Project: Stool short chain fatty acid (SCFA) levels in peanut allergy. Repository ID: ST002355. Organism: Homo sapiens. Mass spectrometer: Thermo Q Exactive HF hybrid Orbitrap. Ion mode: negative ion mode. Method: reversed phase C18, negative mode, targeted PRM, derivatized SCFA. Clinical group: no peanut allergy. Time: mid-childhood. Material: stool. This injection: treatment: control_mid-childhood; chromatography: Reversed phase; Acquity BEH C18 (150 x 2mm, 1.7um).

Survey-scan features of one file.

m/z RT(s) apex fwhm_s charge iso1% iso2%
198.9359 491 2.5e4 3 - - -
365.8841 491 2.3e4 3 - - -
362.8756 491 2.0e4 3 - - -
154.9415 491 2.9e4 10 - - -
186.0435 491 2.7e4 20 - - -
186.9288 491 2.3e4 4 - - -
167.0202 491 2.3e4 7 - - -
228.1142 492 4.6e4 5 - - -
213.0546 492 3.6e4 8 - - -
237.0629 492 3.4e4 14 - - -
236.9262 492 3.0e4 3 - - -
300.1102 492 2.0e4 2 - - -
180.9574 492 3.3e4 15 - - -
217.1092 492 2.8e4 14 - - -
268.0841 492 2.8e4 3 - - -
294.1029 492 4.8e4 5 - - -
316.9480 492 4.4e4 33 - - -
310.1239 492 3.7e4 5 - - -
329.0280 492 3.3e4 4 - - -
288.9366 492 3.3e4 2 - - -
325.1845 492 3.2e4 8 - - -
207.9340 492 3.1e4 3 - - -
334.0250 492 2.4e4 4 - - -
323.9958 493 4.8e4 5 - - -
210.1198 493 4.0e4 5 - - -
170.9435 493 3.7e4 27 - - -
291.0074 493 3.7e4 21 - - -
371.0378 493 3.7e4 3 - - -
182.9209 493 3.5e4 5 - - -
272.1206 493 3.4e4 4 - - -
224.2130 493 3.2e4 3 - - -
294.9534 493 2.6e4 3 - - -
338.1375 493 4.2e4 14 - - -
256.1204 493 4.0e4 6 - - -
279.1107 493 3.8e4 9 - - -
216.0777 493 3.8e4 8 - - -
353.1484 493 3.6e4 3 - - -
444.1278 493 3.4e4 3 - - -
291.1111 493 3.3e4 5 - - -
290.1162 493 3.0e4 4 - - -
240.0738 493 2.9e4 10 - - -
175.0506 493 2.8e4 3 - - -
238.0500 493 2.5e4 3 - - -
231.0501 493 2.4e4 2 - - -
343.0432 493 3.9e4 4 - - -
294.0984 493 3.9e4 5 - - -
308.9981 493 3.9e4 32 - - -
262.0811 493 3.7e4 5 - - -
349.9723 493 3.6e4 5 - - -
152.9245 493 3.0e4 17 - - -
182.1007 493 2.7e4 4 - - -
235.9444 493 2.6e4 3 - - -
378.9187 493 2.6e4 6 - - -
176.9596 493 2.2e4 3 - - -
306.9192 493 2.2e4 2 - - -
197.0577 493 3.3e4 10 - - -
222.1467 493 2.8e4 2 - - -
189.9310 493 2.8e4 6 - - -
234.9112 493 1.9e4 2 - - -
195.8103 494 3.3e4 6 - - -
150.9459 494 2.5e4 6 - - -
317.0036 494 2.4e4 4 - - -
384.9357 494 2.0e4 2 - - -
226.0511 494 3.9e4 3 - - -
222.0298 494 2.4e4 3 - - -
288.9366 495 2.2e4 2 - - -
178.0503 495 2.0e4 3 - - -
154.0401 496 3.9e4 3 - - -
353.1483 496 3.4e4 3 - - -
233.0873 496 2.3e4 2 - - -
365.1483 496 2.3e4 2 - - -
325.1169 496 4.7e4 6 - - -
299.0900 496 4.3e4 13 - - -
246.0631 496 4.0e4 8 - - -
155.9905 496 3.3e4 6 - - -
326.1009 496 3.2e4 3 - - -
241.1205 496 3.1e4 17 - - -
293.1005 496 3.1e4 2 - - -
322.1060 496 3.1e4 11 - - -
281.0794 496 3.0e4 1 - - -
276.1004 496 2.9e4 4 - - -
241.0731 496 2.7e4 3 - - -
198.0416 496 2.7e4 3 - - -
343.1274 496 3.1e4 3 - - -
159.0402 496 2.7e4 3 - - -
185.0662 496 2.3e4 3 - - -
292.0954 497 3.0e4 5 - - -
154.9178 497 2.9e4 5 - - -
293.1158 497 2.6e4 3 - - -
180.0601 497 4.8e4 7 - - -
197.0463 497 4.7e4 9 - - -
241.0496 497 4.2e4 9 - - -
335.1377 497 4.2e4 15 - - -
305.1004 497 4.1e4 3 - - -
327.1214 497 4.1e4 8 - - -
179.0648 497 4.0e4 10 - - -
170.0716 497 3.9e4 3 - - -
171.0305 497 3.7e4 4 - - -
327.1325 497 3.7e4 4 - - -
322.1424 497 3.6e4 2 - - -
296.0902 497 3.3e4 2 - - -
272.1268 497 3.3e4 4 - - -
255.1101 497 3.2e4 3 - - -
228.0523 497 3.1e4 6 - - -
191.0762 497 2.9e4 9 - - -
366.1435 497 2.8e4 2 - - -
369.1431 497 2.7e4 3 - - -
304.1055 497 2.7e4 3 - - -
167.0355 497 2.5e4 3 - - -
174.0246 497 3.5e4 5 - - -
291.0071 497 2.7e4 2 - - -
191.9457 497 2.4e4 6 - - -
205.1090 498 3.3e4 3 - - -
215.0770 498 3.2e4 4 - - -
212.9826 498 2.5e4 4 - - -
178.0251 498 2.4e4 2 - - -
215.0338 498 3.2e4 6 - - -
336.1218 498 4.3e4 9 - - -
290.0373 499 3.8e4 3 - - -
228.1142 499 3.9e4 5 - - -
238.9316 499 3.5e4 16 - - -
213.0627 499 4.6e4 10 - - -
243.0652 499 4.6e4 2 - - -
150.0299 499 4.3e4 12 - - -
310.1241 499 4.2e4 3 - - -
154.0249 499 4.1e4 25 - - -
278.1260 499 4.1e4 7 - - -
354.1323 499 4.0e4 2 - - -
311.1377 499 4.0e4 6 - - -
163.0253 499 3.9e4 2 - - -
336.1326 499 3.8e4 6 - - -
320.1266 499 3.4e4 4 - - -
170.0118 499 3.4e4 6 - - -
291.1107 499 3.3e4 4 - - -
174.0495 499 3.2e4 16 - - -
233.0872 499 3.1e4 6 - - -
207.0963 499 3.1e4 4 - - -
195.9766 500 4.6e4 19 - - -
186.0434 500 4.3e4 7 - - -
331.1163 500 4.2e4 9 - - -
217.0496 500 2.8e4 7 - - -
367.0110 500 4.4e4 5 - - -
213.0546 500 3.4e4 6 - - -
343.0433 500 2.9e4 4 - - -
445.1847 501 4.6e4 4 - - -
333.1220 501 3.2e4 4 - - -
320.0559 501 2.8e4 4 - - -
161.0558 501 2.5e4 2 - - -
310.1426 501 4.2e4 15 - - -
249.1105 501 3.8e4 3 - - -
226.9177 501 3.1e4 10 - - -
458.1435 502 3.9e4 5 - - -
304.9141 502 3.0e4 5 - - -
228.1885 502 2.5e4 3 - - -
256.1203 503 3.8e4 4 - - -
167.0355 503 2.6e4 3 - - -
174.0301 503 4.3e4 7 - - -
156.0769 503 2.6e4 3 - - -
227.8940 503 2.5e4 6 - - -
154.9178 503 2.1e4 4 - - -
180.0520 503 4.7e4 9 - - -
188.0226 503 4.6e4 10 - - -
343.1274 503 4.4e4 2 - - -
254.0683 503 4.3e4 10 - - -
154.0402 503 4.3e4 2 - - -
172.0720 503 4.2e4 10 - - -
304.1165 503 4.2e4 10 - - -
199.0387 503 3.9e4 33 - - -
318.1320 503 3.5e4 3 - - -
305.1270 503 3.4e4 4 - - -
266.0797 503 3.3e4 1 - - -
159.0555 503 3.3e4 3 - - -
198.0415 503 3.3e4 6 - - -
293.1159 503 3.3e4 8 - - -
259.0838 503 3.3e4 2 - - -
293.1269 503 3.1e4 5 - - -
291.0845 503 3.0e4 6 - - -
182.0928 503 2.9e4 3 - - -
291.0074 503 2.9e4 7 - - -
178.9483 504 3.1e4 10 - - -
236.9264 504 2.2e4 2 - - -
176.9596 505 1.9e4 2 - - -
174.8864 505 1.5e4 2 - - -
152.9245 505 2.7e4 4 - - -
369.1433 505 1.9e4 2 - - -
197.9226 505 1.8e4 2 - - -
275.9186 505 3.5e4 25 - - -
180.8989 505 2.8e4 10 - - -
216.0777 505 2.3e4 1 - - -
154.9415 505 2.3e4 3 - - -
187.0730 506 4.1e4 4 - - -
228.1602 506 2.6e4 4 - - -
151.0253 506 2.1e4 1 - - -
294.9534 506 1.9e4 2 - - -
155.9905 506 2.5e4 5 - - -
206.9723 506 2.5e4 5 - - -
299.0265 507 2.0e4 2 - - -
227.0573 507 1.9e4 2 - - -
177.0663 507 2.5e4 2 - - -
341.1119 507 2.4e4 2 - - -
161.0653 507 2.2e4 2 - - -
199.0833 507 2.0e4 2 - - -
329.1369 507 1.9e4 3 - - -
180.9574 507 2.2e4 8 - - -
178.0503 507 2.2e4 2 - - -
213.0548 508 2.4e4 4 - - -
325.0945 508 2.1e4 2 - - -
182.0928 508 3.1e4 5 - - -
233.0870 508 2.7e4 4 - - -
363.1328 508 2.4e4 2 - - -
295.1313 508 2.3e4 4 - - -
154.9415 508 2.1e4 3 - - -
174.0301 508 3.7e4 6 - - -
245.0682 508 2.8e4 3 - - -
265.1057 508 2.7e4 8 - - -
170.0352 508 2.7e4 3 - - -
198.0414 508 2.6e4 5 - - -
281.0795 508 2.5e4 1 - - -
259.1314 508 2.4e4 2 - - -
163.0983 508 2.4e4 2 - - -
318.1321 508 2.4e4 3 - - -
171.0402 508 2.4e4 4 - - -
367.1276 508 2.2e4 2 - - -
233.1154 509 2.8e4 9 - - -
298.1423 509 2.2e4 4 - - -
273.0743 509 2.7e4 3 - - -
311.1377 509 2.5e4 8 - - -
251.0686 509 2.3e4 4 - - -
152.9245 510 2.2e4 4 - - -
239.9029 510 3.0e4 4 - - -
240.0739 510 2.4e4 6 - - -
207.8363 511 4.1e4 4 - - -
180.9228 511 3.8e4 4 - - -
260.9164 511 3.0e4 15 - - -
371.9011 511 2.0e4 2 - - -
316.1977 511 2.7e4 4 - - -
155.9905 511 2.6e4 7 - - -
200.0825 511 2.5e4 4 - - -
209.0577 511 2.5e4 5 - - -
366.1433 511 2.5e4 4 - - -
174.0297 512 3.6e4 1 - - -
254.0685 512 3.1e4 6 - - -
346.1270 512 3.0e4 8 - - -
281.0794 512 2.7e4 2 - - -
280.1316 512 2.7e4 2 - - -
185.0576 512 2.4e4 4 - - -
156.0769 512 3.1e4 8 - - -
187.0385 512 2.4e4 2 - - -
231.0630 513 2.1e4 3 - - -
293.1269 514 2.8e4 9 - - -
215.0771 514 2.6e4 4 - - -
228.0523 514 3.6e4 15 - - -
260.0901 514 3.1e4 14 - - -
329.1369 514 2.8e4 8 - - -
186.0436 514 2.8e4 10 - - -
225.0549 514 2.8e4 12 - - -
185.0674 515 3.0e4 2 - - -
151.0252 515 3.0e4 9 - - -
279.1212 515 2.6e4 10 - - -
279.0848 515 2.6e4 2 - - -
356.1479 515 2.3e4 4 - - -
263.0786 515 2.8e4 4 - - -
311.1011 515 2.7e4 4 - - -
189.0605 515 2.5e4 7 - - -
178.0503 515 1.9e4 2 - - -
304.1165 516 4.1e4 5 - - -
199.0831 516 2.9e4 2 - - -
326.1009 516 2.8e4 7 - - -
227.0573 516 2.7e4 4 - - -
229.1092 516 2.5e4 3 - - -
295.1314 516 2.4e4 3 - - -
378.1435 516 2.3e4 3 - - -
344.1477 516 2.2e4 4 - - -
188.0673 516 3.1e4 9 - - -
265.1208 516 3.0e4 2 - - -
302.1372 516 2.9e4 4 - - -
266.0794 516 2.8e4 2 - - -
180.0883 516 2.7e4 7 - - -
226.9178 517 2.5e4 2 - - -
206.9722 518 2.5e4 3 - - -
321.1318 518 3.0e4 5 - - -
306.0734 518 2.7e4 2 - - -
187.0386 518 2.6e4 3 - - -
152.9245 518 2.3e4 2 - - -
341.1480 518 4.0e4 10 - - -
263.0787 518 3.9e4 11 - - -
310.1163 518 3.3e4 4 - - -
251.0898 518 3.2e4 2 - - -
281.0795 518 3.1e4 4 - - -
229.1092 518 2.8e4 2 - - -
186.0436 518 2.7e4 3 - - -
205.0919 518 2.7e4 9 - - -
324.1326 518 2.6e4 2 - - -
163.0254 518 2.5e4 2 - - -
347.1376 518 2.5e4 5 - - -
225.0549 519 3.0e4 4 - - -
348.1328 519 3.4e4 6 - - -
212.9826 519 3.0e4 14 - - -
337.1533 519 3.0e4 2 - - -
300.1103 519 3.0e4 3 - - -
263.1150 519 2.8e4 2 - - -
378.1435 519 2.5e4 2 - - -
266.0795 519 3.0e4 1 - - -
239.9029 519 2.6e4 7 - - -
266.1049 520 3.4e4 11 - - -
295.1313 520 2.7e4 2 - - -
175.0506 520 3.3e4 3 - - -
167.0355 520 3.1e4 10 - - -
174.0246 520 2.8e4 20 - - -
198.0414 521 4.7e4 10 - - -
241.0730 521 4.5e4 7 - - -
327.1212 521 4.5e4 14 - - -
309.1108 521 4.4e4 16 - - -
281.0897 521 4.3e4 2 - - -
261.0741 521 4.2e4 3 - - -
318.1212 521 4.2e4 5 - - -
182.0928 521 4.0e4 8 - - -
254.0685 521 3.9e4 7 - - -
310.1423 521 3.9e4 13 - - -
352.1277 521 3.9e4 5 - - -
216.0775 521 3.8e4 14 - - -
172.0720 521 3.8e4 16 - - -
199.0824 521 3.8e4 4 - - -
363.1327 521 3.8e4 7 - - -
366.1434 521 3.7e4 5 - - -
228.0523 521 3.7e4 2 - - -
343.1274 521 3.6e4 9 - - -
315.1325 521 3.5e4 3 - - -
296.1001 521 3.4e4 3 - - -
322.1165 521 3.4e4 16 - - -
151.0252 521 3.4e4 5 - - -
326.1009 521 3.2e4 2 - - -
329.1368 521 3.2e4 2 - - -
163.0982 521 3.1e4 2 - - -
238.1096 521 3.1e4 2 - - -
156.0307 521 3.1e4 4 - - -
213.0627 521 2.9e4 3 - - -
218.0568 521 2.9e4 4 - - -
357.1431 521 2.9e4 4 - - -
273.0743 521 2.9e4 2 - - -
244.1031 521 2.9e4 2 - - -
170.0352 521 2.9e4 4 - - -
290.1162 521 2.9e4 3 - - -
367.1276 521 2.8e4 2 - - -
178.9482 521 3.0e4 17 - - -
180.8989 521 2.6e4 3 - - -
197.9018 521 2.5e4 8 - - -
221.8002 522 3.4e4 6 - - -
205.8392 522 2.8e4 2 - - -
223.7981 522 2.7e4 2 - - -
174.0297 522 2.9e4 1 - - -
369.1431 523 3.9e4 19 - - -
177.0662 524 3.6e4 19 - - -
266.1049 524 3.5e4 7 - - -
199.0388 524 3.5e4 8 - - -
279.1212 524 3.5e4 10 - - -
318.1211 524 3.3e4 4 - - -
348.1327 524 3.0e4 5 - - -
225.0549 524 2.9e4 4 - - -
280.1317 524 2.8e4 10 - - -
231.0631 525 4.1e4 3 - - -
188.0673 525 4.1e4 6 - - -
304.1164 525 3.6e4 3 - - -
254.0685 525 3.6e4 6 - - -
199.0831 525 3.3e4 4 - - -
329.1368 525 3.0e4 3 - - -
259.1313 525 2.8e4 5 - - -
210.0516 526 4.5e4 10 - - -
341.1481 526 4.1e4 4 - - -
222.0518 526 4.0e4 6 - - -
233.1154 526 3.9e4 11 - - -
347.1375 526 3.8e4 12 - - -
349.1169 526 3.8e4 4 - - -
277.0945 526 3.8e4 5 - - -
298.1422 526 3.7e4 11 - - -
367.1275 526 3.6e4 5 - - -
358.1272 526 3.6e4 8 - - -
205.0919 526 3.5e4 7 - - -
315.1325 526 3.5e4 4 - - -
344.1477 526 3.4e4 9 - - -
290.1009 526 3.3e4 3 - - -
352.1277 526 3.2e4 8 - - -
344.1114 526 3.1e4 5 - - -
308.1002 526 3.1e4 3 - - -
308.9980 526 3.0e4 17 - - -
209.0828 526 2.9e4 4 - - -
363.1327 526 2.9e4 4 - - -
281.1268 526 2.8e4 3 - - -
174.0301 526 4.8e4 5 - - -
163.0252 526 4.1e4 11 - - -
233.0870 526 3.9e4 5 - - -
357.1431 526 3.4e4 5 - - -
269.0896 526 3.3e4 4 - - -
200.0824 526 3.3e4 4 - - -
281.0794 526 3.2e4 5 - - -
213.0628 526 3.1e4 5 - - -
310.1165 526 3.0e4 5 - - -
321.1317 526 2.9e4 4 - - -
334.1169 527 2.7e4 2 - - -
187.0385 527 2.8e4 4 - - -
